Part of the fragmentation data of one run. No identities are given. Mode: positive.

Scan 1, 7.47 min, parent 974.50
HIGH: [971.5552 972.5469]
MID: [949.5727 952.4196 952.5809 960.5460 961.5489 965.5867 968.4597 969.5389]

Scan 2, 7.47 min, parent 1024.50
HIGH: [1002.5532 1003.5608 1004.5444 1005.5395 1006.5092 1007.5616 1014.5148 1019.5555 1021.5199]
MID: [1006.5719]

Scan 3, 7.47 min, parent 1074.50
HIGH: [1054.6327 1055.4911 1057.5536 1061.6842 1069.0049 1069.4381 1069.5607 1070.6045 1071.6283 1072.5887]

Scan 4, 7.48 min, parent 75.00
HIGH: [59.0489]
MID: [53.0003 53.0401 60.0496 61.0346 69.0433 70.0652]
LOW: [71.0728 72.0807 73.0607]

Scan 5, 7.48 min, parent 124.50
HIGH: [58.0659 118.0879]
MID: [59.0494 59.0727 65.0396 72.0811 73.0649 77.0379 119.0916 121.0311]

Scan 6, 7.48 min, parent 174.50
HIGH: [59.0497 73.0649 77.0388 79.0529 91.0542 105.0339 114.1287 135.0445 149.0263 162.1118]

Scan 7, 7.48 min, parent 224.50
HIGH: [84.0436 85.0279 130.0480 149.0214 205.1576]
MID: [69.0693 129.0662 147.0762 159.0646 220.1836]

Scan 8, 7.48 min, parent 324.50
HIGH: [112.8938 133.0876 283.1719 290.1894 301.1397 303.0742 304.2039 305.1497 318.1827 322.2133]

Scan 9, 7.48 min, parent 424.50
HIGH: [409.1837 411.2160]
MID: [133.0858 385.2046 402.2366 404.1928 410.1876 412.2040 418.2652 419.7591]

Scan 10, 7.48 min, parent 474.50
HIGH: [455.2514 456.2587 472.2793]
MID: [89.0605 133.0870 155.0716 261.1363 453.1753 457.2591 469.2241]

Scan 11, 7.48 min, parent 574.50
HIGH: [552.3086 553.2300 555.2388 556.3513 557.3495 561.3116 562.3103 568.2895 569.2880 572.3487]

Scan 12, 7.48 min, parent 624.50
HIGH: [601.2696 605.3379 608.3425 610.1876 611.1918 612.3192 613.3137 614.3215 616.3704 622.3553]

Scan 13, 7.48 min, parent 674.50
HIGH: [652.3696 653.3974 654.3251 656.3669 657.2862 659.2858 668.3503 670.3667 671.3415 672.3462]

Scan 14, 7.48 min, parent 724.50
HIGH: [642.3825 703.2996 705.3926 707.4113 708.4155 709.4280 721.3785]
MID: [697.4287 710.4290 717.2994]

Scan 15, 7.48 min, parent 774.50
HIGH: [727.4464 750.4159 753.4064 765.4045 766.4045 767.4287 768.4353]
MID: [751.4345 754.4069 769.4246]

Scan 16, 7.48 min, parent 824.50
HIGH: [551.5076 794.4969 803.4406 803.9435 804.4495 805.3909 808.5056 810.4747 817.4733 820.5101]

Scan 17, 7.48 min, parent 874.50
HIGH: [838.5040 860.4860 861.4920 864.4567]
MID: [839.5137 851.3796 852.4926 854.4959 855.5051 862.4888]

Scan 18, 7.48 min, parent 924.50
HIGH: [860.4946 905.5237 906.4607 906.5504 908.4897 909.4919 910.4528 916.4591 917.4100 918.4659]

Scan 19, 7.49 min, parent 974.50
HIGH: [949.5713 961.5325 971.5548 972.5485]
MID: [950.5957 954.5416 959.5455 962.5326 966.5295 972.8599]

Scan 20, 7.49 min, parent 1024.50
HIGH: [1001.5726 1002.5521 1003.5387 1004.5629 1005.5455 1006.5564 1006.9562 1007.5641 1017.5697 1019.5911]

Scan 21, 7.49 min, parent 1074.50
HIGH: [1054.5931 1057.6149 1057.9037 1059.7831 1060.6752 1061.5033 1069.5787 1069.9399 1071.6298 1072.5945]

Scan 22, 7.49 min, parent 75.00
HIGH: [59.0512]
MID: [53.0038 53.0388 58.0667 60.0491 69.0453 70.0661 73.0629]
LOW: [56.0515 61.0266]

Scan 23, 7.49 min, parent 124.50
HIGH: [58.0655 59.0495 73.0653 118.0865]
MID: [59.0732 65.0393 77.0400 91.0551 119.0897 121.0260]

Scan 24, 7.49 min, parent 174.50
HIGH: [77.0375 93.0674 105.0321 105.0688 107.0490 114.1257 135.0457 149.0225 162.1109 171.1409]

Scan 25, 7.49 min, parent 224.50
HIGH: [84.0435 130.0489 147.0758 149.0222 205.1572]
MID: [69.0692 85.0280 129.0668 165.0523 220.1788]

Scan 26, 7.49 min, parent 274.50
HIGH: [149.0245]
MID: [130.0517 150.0275 205.0871 265.1206]
LOW: [57.0695 121.0289 133.0930 161.0990 264.1804]

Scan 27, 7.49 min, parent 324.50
HIGH: [133.0869 162.0913 263.1516 267.2384 301.1460 303.0733 304.1999 305.1525 317.1101 322.2177]

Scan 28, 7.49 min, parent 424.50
HIGH: [409.1841 410.1894 411.2191]
MID: [385.2065 402.2332 404.1848 412.2218 418.2633 419.7602 420.2618]

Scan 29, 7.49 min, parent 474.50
HIGH: [455.2504 456.2551 472.2774]
MID: [89.0584 133.0846 155.0691 305.1593 453.1774 457.2590 469.2219]

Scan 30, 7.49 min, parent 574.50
HIGH: [471.2945 493.2117 552.3177 553.2184 555.2314 556.3474 557.3529 561.3099 569.2771 570.3039]

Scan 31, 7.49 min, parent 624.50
HIGH: [355.0694 605.3370 610.1851 611.1870 612.3156 613.3028 614.3125 616.3613 622.3581]
MID: [608.3392]

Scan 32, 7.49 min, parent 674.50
HIGH: [651.3457 652.3547 654.3409 656.3615 657.2808 658.2905 659.2812 667.4011 668.3636 671.3615]

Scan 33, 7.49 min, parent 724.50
HIGH: [642.3950 685.4282 703.3127 705.3962 707.4099 708.4203 709.4235 710.4265 712.4056 721.3698]

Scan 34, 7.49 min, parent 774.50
HIGH: [750.4252 751.4261 753.4017 765.4067 766.4055 767.4333 768.4348]
MID: [727.4484 754.4064 769.4312]

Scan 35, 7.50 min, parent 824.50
HIGH: [753.4567 803.4397 803.9435 804.4476 806.4820 808.4886 816.4501 817.4572 819.3473 820.4731]

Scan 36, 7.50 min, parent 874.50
HIGH: [838.5057 839.5099 854.4940 860.4905 861.4891]
MID: [852.4758 855.5062 862.5037 864.4732 867.3424]

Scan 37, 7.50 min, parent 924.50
HIGH: [902.4972 905.5351 906.5015 908.4895 909.4625 914.4371 914.5715 917.5197 920.5159 922.5164]

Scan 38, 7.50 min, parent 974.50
HIGH: [961.5395 971.5594 972.5532]
MID: [949.5662 950.5551 954.1929 959.5588 964.5099 965.5715 966.5530]

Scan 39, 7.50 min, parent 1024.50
HIGH: [1002.5428 1003.5674 1004.5536 1005.5428 1006.5652 1007.5201 1013.4947 1019.5266 1021.5564]
MID: [1000.5659]

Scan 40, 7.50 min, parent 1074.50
HIGH: [1046.5383 1051.4802 1055.2614 1058.0369 1058.7030 1060.4561 1060.6630 1070.6246 1071.6140 1072.6177]

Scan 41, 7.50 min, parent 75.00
HIGH: [59.0485]
MID: [53.0009 60.0498 60.0786 61.0370 69.0446 70.0640]
LOW: [53.0406 57.0533 58.0235]

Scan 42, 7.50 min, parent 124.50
HIGH: [58.0658 59.0497 59.0727 72.0813 73.0644 118.0865]
MID: [65.0398 70.0653 77.0403 122.0949]

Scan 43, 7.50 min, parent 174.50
HIGH: [59.0483 73.0623 77.0375 105.0316 114.1258 120.0796 135.0420 149.0228 162.1105 163.0392]

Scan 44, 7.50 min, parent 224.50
HIGH: [84.0452 130.0513 149.0237 205.1606]
MID: [69.0703 85.0294 121.0671 129.0685 147.0795 159.0684]

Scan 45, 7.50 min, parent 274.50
HIGH: [149.0245]
MID: [121.0298 130.0508 150.0279 205.0876 265.1173]
LOW: [248.0910 257.0986 263.1436 266.1397]

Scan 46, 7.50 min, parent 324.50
HIGH: [133.0882 197.9301 290.1883 302.1369 303.0778 303.1358 305.1413 315.2099 317.1174 322.2082]

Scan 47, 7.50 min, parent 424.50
HIGH: [409.1836 411.2222 415.2534]
MID: [86.0594 89.0588 133.0845 385.2090 410.1846 418.2548 419.7604]

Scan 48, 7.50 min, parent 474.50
HIGH: [453.2102 455.2516 456.2561 472.2794]
MID: [89.0599 133.0873 261.1351 454.2162 457.2581 469.2220]

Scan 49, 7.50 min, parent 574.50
HIGH: [493.2070 553.2242 555.2246 556.3508 557.2643 560.3198 561.3117 562.3049 568.2961 572.3465]

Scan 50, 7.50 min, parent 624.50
HIGH: [355.0700 601.2725 605.3386 608.3463 610.1780 612.3176 613.3183 616.3610 622.3571]
MID: [606.3411]

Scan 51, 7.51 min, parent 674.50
HIGH: [652.3555 654.3448 655.3123 656.3553 657.2706 658.3118 659.2722 666.3578 668.3514 672.3469]

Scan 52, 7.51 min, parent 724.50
HIGH: [642.3921 685.4292 697.4369 703.3182 707.4138 708.4140 709.4255 721.3887]
MID: [705.3975 710.4114]

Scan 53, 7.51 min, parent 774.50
HIGH: [750.4297 753.3992 765.4068 766.4077 767.4353 768.4366]
MID: [727.4385 754.4048 763.4365 769.4329]

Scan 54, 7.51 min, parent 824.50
HIGH: [803.3526 803.4355 803.9307 804.4373 806.4774 808.4923 809.4904 810.4638 816.4599 820.4952]

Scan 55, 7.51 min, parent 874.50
HIGH: [838.5056 860.4938 861.4988]
MID: [839.5107 851.3706 854.5087 855.5095 862.4971 864.4693 867.3517]

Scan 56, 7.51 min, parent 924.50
HIGH: [905.5423 906.4864 908.4942 909.4963 910.4779 912.4847 919.5340 920.5011 921.5233]
MID: [906.8375]

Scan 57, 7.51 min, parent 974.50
HIGH: [950.5679 961.5216 971.5616 972.5523]
MID: [949.5728 951.5878 954.6001 959.5363 963.5244 972.8580]

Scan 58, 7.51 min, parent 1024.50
HIGH: [1003.5551 1004.6230 1005.5497 1006.5450 1016.5555 1019.5533]
MID: [1004.5583 1009.4968 1017.5458 1021.5671]

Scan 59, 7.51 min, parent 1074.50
HIGH: [1054.5514 1056.6034 1061.5356 1061.6643 1065.5638 1066.6667 1069.5043 1070.6348 1071.6416 1072.5992]

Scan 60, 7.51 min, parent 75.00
HIGH: [53.0019 59.0489]
MID: [53.0373 57.0313 60.0505 60.9825 61.0296 65.0398 69.0446 70.0629]

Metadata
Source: Homo sapiens
Instrument: TripleTOF 5600+
Run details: clinical group: NASH with hepatocellular carcinoma; material: serum; method: SWATH positive mode
Data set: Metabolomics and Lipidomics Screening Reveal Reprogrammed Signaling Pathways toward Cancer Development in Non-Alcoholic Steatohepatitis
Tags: NASH, HCC, Cancer, Metabolomics
MassIVE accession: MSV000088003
